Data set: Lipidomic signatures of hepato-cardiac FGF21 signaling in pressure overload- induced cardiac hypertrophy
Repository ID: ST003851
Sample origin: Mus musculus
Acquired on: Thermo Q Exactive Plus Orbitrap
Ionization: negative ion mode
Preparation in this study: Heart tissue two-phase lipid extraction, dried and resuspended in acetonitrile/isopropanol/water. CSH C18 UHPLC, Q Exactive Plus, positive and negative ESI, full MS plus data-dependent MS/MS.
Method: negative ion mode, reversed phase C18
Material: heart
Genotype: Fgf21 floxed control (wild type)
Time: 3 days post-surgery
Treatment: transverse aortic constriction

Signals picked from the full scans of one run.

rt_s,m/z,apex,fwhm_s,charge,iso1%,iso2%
959,751.5108,7.0e4,5,2,70,-
960,180.8585,1.3e5,6,-,-,-
960,974.8200,1.3e5,4,1,78,-
960,178.8578,9.1e4,6,-,-,-
960,174.8599,7.5e4,6,-,-,-
960,243.9530,2.4e5,5,-,-,-
960,216.8798,2.1e5,4,-,-,-
960,161.9124,2.0e5,4,-,-,-
960,153.8674,1.9e5,7,-,-,-
960,192.8554,1.7e5,4,-,-,-
960,245.8947,1.5e5,4,-,-,-
960,170.8321,1.5e5,4,-,-,-
960,217.8776,1.4e5,4,-,-,-
960,198.8636,1.3e5,7,-,-,-
960,189.8605,1.2e5,4,-,-,-
960,167.8332,1.1e5,4,-,-,-
960,259.9011,1.0e5,5,-,-,-
960,277.8749,9.8e4,6,-,-,-
960,168.8351,9.6e4,4,-,-,-
960,215.8454,9.2e4,5,-,-,-
960,177.8589,9.1e4,5,-,-,-
960,172.8291,7.9e4,5,-,-,-
960,191.8577,7.2e4,3,-,-,-
960,218.8751,5.9e4,4,-,-,-
960,221.8293,5.9e4,6,-,-,-
961,219.8323,1.9e5,6,-,-,-
961,1226.9109,1.2e5,8,1,108,41
961,155.8644,1.2e5,7,-,-,-
961,340.9408,1.1e5,5,-,-,-
961,212.9973,6.6e4,7,-,-,-
961,1409.9864,6.5e4,7,1,94,-
962,401.8815,7.1e4,5,-,-,-
963,229.0089,6.7e4,89,-,-,-
964,230.9878,6.2e4,29,-,-,-
964,245.0041,6.1e4,4,-,-,-
965,1436.0013,6.5e4,9,1,83,65
968,1487.0210,9.5e4,6,1,54,-
968,726.5033,1.4e5,4,2,87,-
968,713.4958,9.6e4,2,2,97,-
970,1486.0177,9.8e4,8,-,-,-
970,194.9050,6.8e4,16,-,-,-
973,199.8491,1.2e5,13,-,-,-
974,1442.0125,8.0e4,7,1,70,-
975,739.5111,1.1e5,6,2,91,-
976,177.8589,1.0e5,15,-,-,-
976,723.4799,8.0e4,5,2,78,-
976,738.5033,6.7e4,5,2,100,-
977,162.8412,1.7e5,9,-,-,-
977,341.8580,1.6e5,9,-,-,-
977,172.8308,1.6e5,9,-,-,-
977,340.8601,1.3e5,6,-,-,-
977,164.8879,1.1e5,8,-,-,-
977,724.4870,1.1e5,5,2,78,-
977,183.8969,1.1e5,7,-,-,-
977,713.4953,1.0e5,5,2,78,-
977,261.9143,9.6e4,8,-,-,-
977,160.8915,9.2e4,10,-,-,-
977,275.1657,8.2e4,7,-,-,-
977,197.9624,7.4e4,5,-,-,-
977,166.8338,7.0e4,8,-,-,-
977,156.8970,6.7e4,9,-,-,-
977,312.7694,6.4e4,7,-,-,-
977,332.8273,6.3e4,8,-,-,-
977,175.8651,6.3e4,5,-,-,-
977,748.4865,6.1e4,5,-,-,-
977,331.8294,5.9e4,7,-,-,-
978,194.8525,2.6e5,7,-,-,-
978,218.8769,2.3e5,9,-,-,-
978,220.8724,2.3e5,8,-,-,-
978,342.8557,1.5e5,9,-,-,-
978,483.0088,6.3e4,91,-,-,-
978,368.9998,6.2e4,75,-,-,-
979,156.9798,2.0e5,85,-,-,-
979,198.8963,7.9e4,8,-,-,-
979,747.4801,7.3e4,5,-,-,-
979,182.8606,7.1e4,13,-,-,-
979,1426.9828,8.8e4,10,-,-,-
979,714.5027,7.4e4,6,2,109,-
979,196.9006,7.3e4,8,-,-,-
979,166.8354,6.4e4,6,-,-,-
979,223.9841,5.9e4,8,-,-,-
980,976.8354,2.1e5,3,1,88,-
980,701.4952,1.8e5,4,2,95,-
980,164.8383,1.8e5,8,-,-,-
980,240.8706,6.1e4,9,-,-,-
981,180.8585,1.5e5,16,-,-,-
981,178.8578,1.1e5,15,-,-,-
981,1425.9797,1.0e5,11,-,-,-
981,174.8599,9.9e4,15,-,-,-
982,212.9973,6.9e4,19,-,-,-
983,155.8644,2.0e5,27,-,-,-
985,1457.0315,1.9e5,11,1,45,20
985,1483.0468,9.9e4,9,-,-,-
985,402.8816,7.9e4,12,-,-,-
986,547.0214,6.4e4,49,-,-,-
989,246.8948,9.2e4,11,-,-,-
990,218.9880,1.2e5,53,-,-,-
992,224.8810,7.6e4,7,-,-,-
992,902.8198,6.4e4,3,1,78,-
993,217.9004,2.4e5,22,-,-,-
995,236.8166,1.9e5,20,-,-,-
995,235.8198,1.6e5,14,-,-,-
995,437.0234,7.3e4,102,-,-,-
995,369.0361,6.2e4,18,-,-,-
995,174.8279,2.4e5,11,-,-,-
995,312.7694,1.8e5,10,-,-,-
995,203.9401,1.5e5,22,-,-,-
995,156.8970,1.4e5,7,-,-,-
995,332.8272,1.2e5,7,-,-,-
995,251.8852,1.2e5,7,-,-,-
995,210.9159,1.1e5,11,-,-,-
995,162.8922,1.1e5,12,-,-,-
995,176.8249,1.0e5,5,-,-,-
995,331.8295,9.7e4,7,-,-,-
995,244.9168,8.6e4,18,-,-,-
995,198.8963,7.7e4,13,-,-,-
995,166.8354,7.6e4,8,-,-,-
995,240.8706,7.5e4,10,-,-,-
995,276.9235,7.0e4,23,-,-,-
995,162.9125,7.0e4,11,-,-,-
995,397.8895,6.9e4,10,-,-,-
995,228.9042,6.8e4,11,-,-,-
995,223.9842,6.8e4,7,-,-,-
995,229.9006,6.7e4,12,-,-,-
995,243.8535,6.3e4,10,-,-,-
996,183.8969,2.4e5,5,-,-,-
996,293.1763,2.2e5,87,1,20,-
996,341.8579,2.1e5,6,-,-,-
996,173.8680,2.1e5,5,-,-,-
996,242.1760,1.9e5,7,-,-,-
996,164.8383,1.9e5,7,-,-,-
996,187.0966,1.9e5,7,-,-,-
996,256.9063,1.9e5,22,-,-,-
996,162.8412,1.8e5,9,-,-,-
996,340.8600,1.8e5,5,-,-,-
996,193.8528,1.6e5,12,-,-,-
996,174.8261,1.6e5,7,-,-,-
996,261.9142,1.5e5,6,-,-,-
996,322.7981,1.4e5,6,-,-,-
996,175.8650,1.4e5,5,-,-,-
996,275.1657,1.3e5,5,-,-,-
996,241.8564,1.2e5,6,-,-,-
996,215.0918,1.2e5,7,-,-,-
996,173.0808,1.2e5,12,-,-,-
996,201.1123,1.1e5,9,-,-,-
996,724.4865,1.1e5,4,2,78,-
996,341.0044,1.0e5,184,-,-,-
996,164.8879,9.9e4,7,-,-,-
996,183.9161,9.6e4,9,-,-,-
996,243.1601,9.6e4,11,-,-,-
996,169.8304,9.2e4,9,-,-,-
996,329.9022,8.9e4,9,-,-,-
996,343.8533,8.7e4,7,-,-,-
996,173.8301,8.2e4,7,-,-,-
996,333.8252,8.1e4,4,-,-,-
996,259.1187,7.5e4,9,-,-,-
996,186.8456,7.4e4,8,-,-,-
996,287.9039,7.3e4,17,-,-,-
996,180.9722,7.3e4,8,-,-,-
996,324.7953,7.2e4,7,-,-,-
996,249.9780,7.0e4,12,-,-,-
996,209.9183,6.5e4,12,-,-,-
996,185.8940,6.3e4,5,-,-,-
996,316.7633,6.0e4,16,-,-,-
996,319.0026,5.9e4,19,-,-,-
997,215.8454,1.8e5,53,-,-,-
997,159.8927,1.0e5,8,-,-,-
997,673.4822,9.3e4,71,-,-,-
997,166.8338,9.0e4,8,-,-,-
997,257.1032,6.3e4,42,-,-,-
997,161.8883,6.2e4,9,-,-,-
998,201.8471,1.0e5,23,-,-,-
998,232.8251,7.2e4,18,-,-,-
998,167.8354,6.2e4,16,-,-,-
998,215.1282,6.1e4,8,-,-,-
999,314.8609,8.3e4,12,-,-,-
999,241.9585,6.5e4,21,-,-,-
999,356.9149,6.4e4,10,-,-,-
999,331.0029,6.2e4,56,-,-,-
1000,222.8403,1.2e5,11,-,-,-
1000,280.9140,5.9e4,19,-,-,-
1000,185.9102,1.5e5,9,-,-,-
1000,341.9404,1.3e5,11,-,-,-
1001,245.0039,5.9e4,4,-,-,-
1002,273.0170,7.7e4,134,-,-,-
1002,283.7817,7.4e4,46,-,-,-
1002,1004.8665,7.2e4,3,1,93,-
1002,675.0465,6.3e4,18,-,-,-
1003,278.8750,6.5e4,42,-,-,-
1003,200.8504,7.7e4,14,-,-,-
1005,221.8292,1.2e5,76,-,-,-
1011,401.8813,2.0e5,67,-,-,-
1011,904.8353,1.1e5,4,-,-,-
1011,220.8324,1.0e5,59,-,-,-
1011,435.0077,6.0e4,32,-,-,-
1012,226.9945,1.0e5,188,-,-,-
1012,279.8720,9.3e4,77,-,-,-
1013,316.8630,1.2e5,13,-,-,-
1013,930.8508,9.8e4,5,-,-,-
1014,200.8919,9.0e4,11,-,-,-
